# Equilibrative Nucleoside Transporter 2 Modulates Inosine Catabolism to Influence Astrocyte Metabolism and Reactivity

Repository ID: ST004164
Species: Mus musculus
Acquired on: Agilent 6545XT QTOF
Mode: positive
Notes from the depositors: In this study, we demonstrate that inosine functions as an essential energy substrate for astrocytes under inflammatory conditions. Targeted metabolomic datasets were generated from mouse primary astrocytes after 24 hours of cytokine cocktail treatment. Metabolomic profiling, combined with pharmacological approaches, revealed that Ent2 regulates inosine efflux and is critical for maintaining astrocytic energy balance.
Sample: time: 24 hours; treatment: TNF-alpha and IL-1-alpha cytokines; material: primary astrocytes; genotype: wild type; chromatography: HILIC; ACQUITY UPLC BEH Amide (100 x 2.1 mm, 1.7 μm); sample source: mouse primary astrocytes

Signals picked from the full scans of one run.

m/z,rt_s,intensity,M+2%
781.970,488,3.4e2,-
1224.807,488,3.2e2,-
1071.459,489,1.1e3,-
909.940,489,5.7e2,-
1074.205,489,5.3e2,-
130.159,489,4.5e2,-
716.392,489,4.1e2,-
156.148,489,3.7e2,-
959.290,489,3.2e2,-
153.091,489,3.1e2,-
857.571,489,1.0e3,-
819.145,489,4.4e2,-
819.245,490,4.1e2,-
819.045,490,4.0e2,-
184.073,490,3.9e2,-
957.405,490,3.9e2,-
137.096,490,3.2e2,-
779.975,490,8.6e2,-
715.060,490,5.0e2,-
859.769,490,4.3e2,-
783.607,490,4.2e2,-
147.169,490,3.6e2,-
954.628,490,3.3e2,-
910.049,491,5.1e2,-
659.824,491,3.5e2,-
125.071,491,2.9e2,-
952.186,492,6.6e2,-
957.073,492,4.6e2,-
55.054,492,4.4e2,-
714.977,492,6.9e2,-
909.827,492,4.3e2,-
156.961,492,3.0e2,-
127.074,492,2.9e2,-
99.099,493,3.7e2,-
153.091,493,3.1e2,-
859.668,493,3.8e2,-
128.070,493,2.8e2,-
112.076,494,2.7e2,-
119.087,495,3.2e2,-
127.074,497,3.6e2,-
136.062,498,5.5e2,-
315.238,498,4.4e2,-
210.196,500,3.3e2,-
205.034,502,3.0e2,-
250.986,502,3.8e2,-
180.997,503,3.2e2,-
375.097,504,3.1e2,-
109.064,504,4.5e2,-
184.073,505,4.6e2,-
304.898,505,3.4e2,-
121.101,507,4.5e2,-
105.954,507,2.8e2,-
155.069,507,3.4e2,-
165.053,507,3.0e2,-
175.119,508,3.0e2,-
826.851,508,3.9e2,-
109.064,508,3.1e2,-
210.195,509,2.9e2,-
139.075,510,3.7e2,-
125.071,510,3.2e2,-
147.169,510,2.6e2,-
902.196,511,4.0e2,-
121.064,511,3.6e2,-
137.097,511,3.2e2,-
763.401,512,4.3e2,-
992.320,512,4.7e2,-
127.074,512,4.0e2,-
826.933,513,5.5e2,-
153.091,513,4.4e2,-
827.017,514,4.6e2,-
901.742,514,4.0e2,-
90.111,514,3.0e2,-
991.918,515,4.8e2,-
763.481,515,3.4e2,-
826.767,515,3.6e2,-
101.060,517,4.3e2,-
992.119,518,7.1e2,-
111.080,518,4.5e2,-
901.837,519,5.2e2,-
901.928,519,4.9e2,-
251.981,519,3.0e2,-
421.327,519,2.6e2,-
389.274,520,3.2e2,-
991.819,521,3.8e2,-
121.064,521,3.2e2,-
827.101,521,2.8e2,-
165.054,521,2.7e2,-
100.075,521,2.4e2,-
902.110,522,4.9e2,-
108.080,522,3.0e2,-
205.034,523,3.0e2,-
128.125,523,3.8e2,-
111.080,524,4.4e2,-
152.070,524,3.3e2,-
708.873,525,3.6e2,-
113.109,525,3.0e2,-
128.070,525,2.9e2,-
116.071,525,3.2e2,-
109.064,526,4.3e2,-
210.196,526,3.6e2,-
304.898,527,3.7e2,-
153.091,528,3.3e2,-
827.017,528,4.7e2,-
172.181,529,2.8e2,-
55.054,529,4.5e2,-
84.045,529,2.9e2,-
128.070,530,2.8e2,-
99.099,530,3.8e2,-
902.018,533,5.2e2,-
901.743,533,4.1e2,-
139.075,533,3.9e2,-
826.933,533,3.9e2,-
138.950,533,3.1e2,-
105.102,534,7.0e2,-
212.094,534,5.7e2,-
901.836,534,5.1e2,-
992.219,534,5.0e2,-
992.018,535,5.4e2,-
114.092,535,3.9e2,-
128.125,536,3.0e2,-
157.133,537,4.5e2,-
826.765,537,3.1e2,-
707.261,537,5.4e2,-
991.816,537,3.2e2,-
147.169,538,2.7e2,-
155.069,538,3.5e2,-
686.282,539,6.0e2,-
992.318,539,3.8e2,-
142.142,539,3.5e2,-
172.181,539,2.9e2,-
263.145,540,9.3e2,-
140.126,540,3.3e2,-
275.207,540,1.1e3,-
100.075,540,3.9e2,-
901.743,540,3.4e2,-
116.071,540,2.5e2,-
73.085,541,4.7e2,-
122.096,542,3.1e2,-
902.200,542,3.6e2,-
107.086,542,2.9e2,-
400.648,543,4.9e2,-
901.835,543,3.9e2,-
375.097,543,3.4e2,-
111.044,543,2.8e2,-
147.168,545,3.1e2,-
124.077,546,2.8e2,-
107.086,546,2.7e2,-
156.961,547,4.3e2,-
137.097,547,3.2e2,-
992.218,548,3.7e2,-
128.125,548,3.5e2,-
116.071,549,2.8e2,-
992.120,550,3.1e2,-
84.045,550,3.1e2,-
128.070,550,3.5e2,-
250.986,551,3.5e2,-
79.054,551,3.4e2,-
122.096,551,2.9e2,-
108.080,551,2.8e2,-
127.074,552,3.1e2,-
111.080,553,4.9e2,-
139.075,555,3.3e2,-
399.346,556,3.3e2,-
172.181,556,2.8e2,-
551.326,556,7.7e2,-
140.126,556,3.4e2,-
155.069,557,3.8e2,-
165.054,557,3.0e2,-
252.162,558,1.1e3,-
205.034,559,3.7e2,-
250.986,559,2.8e2,-
128.125,559,2.8e2,-
544.878,561,7.9e2,-
544.678,562,5.1e2,-
184.072,562,4.8e2,-
99.099,562,2.8e2,-
142.142,563,3.2e2,-
545.079,564,4.1e2,-
109.064,564,3.7e2,-
545.280,564,3.4e2,-
79.054,565,3.3e2,-
130.159,565,3.3e2,-
399.346,568,3.1e2,-
121.101,569,4.8e2,-
375.097,569,3.7e2,-
330.231,570,1.0e3,-
130.142,571,3.7e2,-
122.096,571,3.0e2,-
139.075,572,2.7e2,-
130.159,573,3.9e2,-
250.987,573,3.3e2,-
108.080,573,2.7e2,-
183.101,573,2.7e2,-
182.081,574,2.8e2,-
55.054,575,4.1e2,-
142.142,575,2.8e2,-
107.086,577,2.6e2,-
143.154,578,3.9e2,-
155.069,578,3.8e2,-
128.070,578,3.0e2,-
